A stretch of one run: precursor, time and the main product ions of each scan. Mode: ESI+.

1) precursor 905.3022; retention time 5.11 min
m/z,Rel. Int. %
399.1425,5
398.1333,15
383.1118,14
371.1122,5
367.1176,52
366.1101,7
365.1024,5
351.0839,7
337.1098,4
289.7585,4
245.0804,34
181.0496,13
177.0542,4
167.0701,7
151.0747,5
147.0441,100
134.9171,3
129.8842,3
129.1068,3
119.0490,23
91.0539,4
86.0966,4
52.0426,2

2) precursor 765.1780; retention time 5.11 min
m/z,Rel. Int. %
646.5872,7
432.7876,5
315.3918,5
247.2114,5
227.1779,5
221.0801,6
219.0654,21
177.0542,19
147.0440,100
119.0491,10

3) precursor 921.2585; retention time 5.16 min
m/z,Rel. Int. %
351.0861,4
339.0876,6
329.0645,1
324.0984,1
323.0904,4
316.0881,2
315.0864,15
311.0915,3
296.0697,2
221.0810,11
177.0543,1
148.0476,5
147.0441,100
137.0599,7
119.0491,8
91.0542,2

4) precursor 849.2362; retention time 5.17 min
m/z,Rel. Int. %
594.1743,5
243.0625,47
236.7549,4
221.0810,94
210.2089,4
147.0439,100

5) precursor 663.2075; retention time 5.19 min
m/z,Rel. Int. %
402.4855,3
351.0862,27
323.0923,3
311.2411,3
308.0677,17
240.2262,3
226.7656,3
148.0477,4
147.0441,100
137.0592,3
119.0491,6
50.0664,2

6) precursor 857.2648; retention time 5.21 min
m/z,Rel. Int. %
557.1110,2
504.3181,2
403.8621,2
351.0872,11
316.0947,2
308.0666,16
275.8967,2
251.0914,16
221.0810,32
178.0579,6
177.0546,100
160.8852,1
147.0440,93
145.0284,35
119.0491,6
117.0328,2
62.0031,1
61.9324,1

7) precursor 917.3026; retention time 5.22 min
m/z,Rel. Int. %
552.3391,2
545.1785,2
473.6832,2
392.2542,2
381.1336,10
371.1127,3
369.1317,3
366.1453,2
351.1215,2
350.1129,2
349.1062,4
307.0959,2
252.0821,2
181.0496,3
148.0472,3
147.0971,2
147.0441,100
119.0494,10
76.9918,1
56.9535,1

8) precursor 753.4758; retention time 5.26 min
m/z,Rel. Int. %
630.9968,7
437.3218,7
428.4267,7
416.7487,8
255.1327,7
191.0692,7
177.0547,34
147.0441,100
145.0287,8
134.8211,6
126.0546,7
119.0490,10
111.0320,5
67.9777,6

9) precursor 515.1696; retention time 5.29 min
m/z,Rel. Int. %
508.1539,5
493.9469,5
369.1341,39
337.1085,35
322.0839,9
319.0978,7
309.1109,9
290.2285,5
277.0858,9
249.0929,6
177.0545,11
147.0440,100
119.0495,11
111.8812,4
68.0974,5

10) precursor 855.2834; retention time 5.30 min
m/z,Rel. Int. %
351.1212,1
207.0653,24
205.0472,6
189.0525,6
179.0698,4
177.0542,1
175.0368,8
163.0754,19
161.0598,11
151.0757,1
148.0475,1
147.0440,47
133.0646,6
132.0525,4
131.0491,100
119.0492,5
105.0698,4
103.0542,15

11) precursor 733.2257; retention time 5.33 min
m/z,Rel. Int. %
694.6829,8
569.1776,100
419.4301,7
298.8294,8
298.0696,7
177.0546,14
147.0440,27
140.0680,6
54.0602,5

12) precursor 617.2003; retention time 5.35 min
m/z,Rel. Int. %
453.1542,5
334.1165,2
261.0726,3
216.0712,1
215.0679,24
201.0520,3
194.0895,1
193.0859,26
191.0702,17
185.0575,5
184.0494,6
179.0699,7
163.0753,1
162.0630,4
161.0597,100
147.0440,13
134.0682,1
133.0648,31
131.0491,2
119.0493,1
115.0542,4
105.0700,16
103.0542,1
91.0545,1

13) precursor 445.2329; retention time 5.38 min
m/z,Rel. Int. %
445.2320,36
422.2263,3
410.2591,8
409.2562,100
409.2030,4
407.2454,3
295.1523,17
283.1512,21
269.1367,9
147.0439,8
95.8643,2
54.9079,2
51.0773,2

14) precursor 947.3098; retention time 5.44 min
m/z,Rel. Int. %
591.1854,2
429.1516,4
427.1376,1
395.1102,1
380.1236,2
320.1023,2
232.0702,3
215.0677,2
208.0686,1
207.0653,26
205.0471,14
195.0647,1
193.0858,22
191.0701,14
189.0521,6
184.0496,2
179.0700,4
177.0544,4
175.0367,8
163.0758,1
162.0631,5
161.0598,100
151.0754,2
148.0478,2
147.0441,34
134.0681,2
133.0648,39
131.0490,3
119.0493,5
115.0542,3
105.0699,26
103.0542,2
91.0544,4

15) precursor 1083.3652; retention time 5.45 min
m/z,Rel. Int. %
981.7408,4
905.6993,4
805.6735,4
746.3455,4
592.2504,3
383.1514,24
342.4078,3
305.2209,3
245.0819,5
223.0601,5
217.0849,4
175.0388,5
167.0703,15
158.1600,3
157.0644,5
147.0441,100
133.0648,14
119.0498,4
103.1268,3
86.9215,3
78.0889,3
70.9017,2

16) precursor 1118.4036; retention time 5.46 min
m/z,Rel. Int. %
934.0405,3
528.7877,2
399.1443,13
367.1180,4
339.1229,4
246.0827,4
245.0811,51
242.0721,2
233.0802,3
181.0488,3
167.0705,9
148.0469,3
147.0441,100
83.9896,2
63.9794,2

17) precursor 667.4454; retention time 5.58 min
m/z,Rel. Int. %
422.9352,3
372.2144,15
371.2110,68
366.8814,3
354.2026,15
353.2001,100
353.1609,6
351.7370,3
259.1218,22
241.1105,29
114.0600,3
58.8975,3
55.0304,2

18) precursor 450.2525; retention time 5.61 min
m/z,Rel. Int. %
450.2513,2
446.2451,1
445.2469,12
428.2381,10
427.2364,100
410.2311,2
409.2260,41
391.2141,6
381.2281,2
363.2188,2
329.8023,1
291.8762,1
222.9890,1
121.1011,1
120.9808,1
107.0857,2
102.9703,1
95.0858,2
84.9598,13
81.0699,1
56.9652,2

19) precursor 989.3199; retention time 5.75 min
m/z,Rel. Int. %
904.8966,1
811.5121,1
395.1076,1
355.7070,1
330.6924,1
232.0709,2
231.0621,2
230.0547,2
222.1180,1
215.0678,5
208.0684,1
207.0650,19
205.0469,14
193.0859,20
191.0702,11
189.0519,9
185.0567,1
184.0487,3
179.0694,2
177.0549,2
175.0362,12
163.0746,1
163.0029,1
162.0625,2
161.0598,100
151.0747,2
147.0439,28
143.0495,1
134.0683,2
133.0647,30
131.0495,1
119.0492,3
115.0542,1
105.0699,24
94.8638,1
91.0544,3

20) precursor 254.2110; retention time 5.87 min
m/z,Rel. Int. %
254.2130,100
236.2008,37
225.1625,3
219.1745,3
211.2055,14
211.1472,7
197.1321,10
183.1166,7
180.1383,14
173.1327,3
171.1173,4
169.1014,9
168.1386,13
166.1226,57
159.1168,8
155.0857,3
154.1225,81
152.1066,3
145.1010,3
140.1068,11
137.1323,36
127.1118,12
123.1168,16
113.0960,13
109.1013,28
100.0757,18
97.1011,12
95.0855,29
85.1013,38
83.0856,22
81.0700,32
71.0858,40
69.0701,24
67.0545,14
57.0703,60
55.0546,15

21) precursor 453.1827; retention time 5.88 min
m/z,Rel. Int. %
430.1668,100
412.1571,11
339.3581,6
315.8192,6
291.1986,5
283.0771,8
173.8377,4
52.0239,4

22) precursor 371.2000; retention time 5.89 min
m/z,Rel. Int. %
371.1956,68
349.1691,2
336.2208,7
335.2190,100
296.2191,3
181.0495,13
148.0472,2
147.0440,45
119.0492,4
99.0674,2
81.0700,2
77.8988,2
70.9912,1
67.0544,2
54.9351,2

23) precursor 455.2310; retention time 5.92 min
m/z,Rel. Int. %
409.2296,4
358.2039,3
353.2004,25
336.1919,11
335.1891,100
322.1621,3
317.1787,42
177.0285,3
146.1678,3
135.9813,2
113.8766,3
95.0853,4
66.8945,2
58.0185,2

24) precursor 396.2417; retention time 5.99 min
m/z,Rel. Int. %
396.2409,2
391.2368,4
374.2310,9
373.2259,86
372.4486,2
368.6790,2
356.2200,9
355.2154,100
337.2039,23
319.1941,4
71.9956,2

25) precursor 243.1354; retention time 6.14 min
m/z,Rel. Int. %
243.1358,100
50.9153,3

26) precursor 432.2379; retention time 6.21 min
m/z,Rel. Int. %
432.2368,9
395.2704,19
394.2633,56
393.2616,100
309.9943,4
307.7185,4
135.8290,4
80.0603,3
56.0849,3

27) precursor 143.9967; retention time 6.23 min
m/z,Rel. Int. %
128.0625,2
122.0191,66
121.9661,100
120.9810,2
120.9651,4
120.0235,13
117.0042,1
116.0023,1
103.9554,8
102.9701,8
97.0075,7
90.0198,1
88.0232,48
85.0285,3
84.9598,55
81.0145,2
79.0180,95
78.9970,2
70.0128,20
62.9295,15
61.9281,1
60.9581,12
60.0446,1
56.9652,15

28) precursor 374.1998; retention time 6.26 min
m/z,Rel. Int. %
374.2007,2
370.1979,1
369.1951,32
352.1873,9
351.1842,100
333.1738,19
323.1968,1
281.1038,4
251.1325,1
184.8222,1
76.0405,1

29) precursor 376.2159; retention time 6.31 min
m/z,Rel. Int. %
353.1994,23
336.1916,12
335.2196,7
335.1879,100
335.1522,7
334.1547,5
317.1786,39
280.2349,3
125.9538,3
116.1058,3

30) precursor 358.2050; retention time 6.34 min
m/z,Rel. Int. %
358.2062,5
353.1998,16
336.1920,8
335.1889,100
333.1734,2
318.1812,5
317.1783,46
277.1113,2
56.9653,5

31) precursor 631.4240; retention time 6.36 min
m/z,Rel. Int. %
358.2066,4
354.2028,1
353.1999,18
336.1921,8
335.1890,100
318.1819,4
317.1784,47

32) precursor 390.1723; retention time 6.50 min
m/z,Rel. Int. %
367.1569,62
353.9095,3
350.2414,6
350.1479,6
349.2377,52
349.1459,100
331.1322,3
327.1124,3
283.1148,5
271.2051,4
243.2104,6
182.9745,4
135.1168,3
109.1010,3
90.9476,4
72.9373,7
70.9580,3
65.8941,3

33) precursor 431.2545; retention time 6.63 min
m/z,Rel. Int. %
431.2501,7
395.2761,100
353.1988,8
335.1870,7
295.3134,5
180.9620,5
169.0263,41
130.8453,4
125.0428,11
124.0393,93
118.9198,4
112.9997,22
59.9218,4
51.0099,3

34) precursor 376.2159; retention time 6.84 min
m/z,Rel. Int. %
376.2141,4
371.2105,6
368.7346,1
359.9222,1
354.2034,11
353.1999,100
336.1939,6
335.1887,56
323.1901,3
305.1786,2
271.1223,3
269.1057,9
259.1233,2
253.1102,17
251.0958,3
241.1115,8
239.0958,6
213.0817,2
80.9145,1
56.9654,3

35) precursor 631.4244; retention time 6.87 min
m/z,Rel. Int. %
539.1335,7
475.2962,6
403.3145,5
353.2000,93
336.1915,11
335.1894,100
317.1814,9
231.0911,10
229.0758,8
213.0791,10
127.9694,6

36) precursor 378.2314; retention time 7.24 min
m/z,Rel. Int. %
355.2159,100
337.2035,65
231.0910,9
213.0798,29
90.9250,6
82.0233,5

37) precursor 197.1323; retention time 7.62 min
m/z,Rel. Int. %
197.1327,36
133.9755,19
132.9760,19
132.9580,3
131.9742,43
115.9640,94
114.9656,37
113.9636,100
111.9844,3
92.9477,3
91.0541,31
90.9474,4
74.9377,12
74.9309,4
73.9376,5
72.9374,26

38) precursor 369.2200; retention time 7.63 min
m/z,Rel. Int. %
369.2174,8
355.6868,3
342.8564,2
334.2422,12
333.2394,100
333.1998,4
324.3252,13
120.0890,2
105.8703,2

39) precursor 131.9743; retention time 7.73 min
m/z,Rel. Int. %
131.9738,6
117.9595,8
115.9640,16
113.9635,9
111.0199,3
108.9141,1
105.0697,2
98.0072,28
97.0095,50
91.0541,8
90.9477,6
90.9034,13
89.0020,40
88.0043,100
87.0040,18
79.9966,1
78.9989,3
72.9373,8
54.0750,1

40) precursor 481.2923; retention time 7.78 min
m/z,Rel. Int. %
481.2932,100
418.2022,1
388.0437,1
356.2280,4
355.2246,36
149.0575,1

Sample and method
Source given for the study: C57BL/6N
Acquired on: Q Exactive
Study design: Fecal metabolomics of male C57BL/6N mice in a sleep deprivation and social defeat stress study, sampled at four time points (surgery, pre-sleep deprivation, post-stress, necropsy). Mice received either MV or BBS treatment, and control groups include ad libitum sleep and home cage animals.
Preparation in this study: Stool extracted with methanol-water (1:1); LC-MS/MS on Q Exactive, C18 reverse phase column, positive mode, sulfa drug internal standards.
Method: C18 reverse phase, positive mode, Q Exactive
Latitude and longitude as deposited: 42.06 N, 87.67 W
Time: pre sleep deprivation
Material: rodent bedding
Extract: methanol-water (1:1)
Project: ONR Primary - Stool
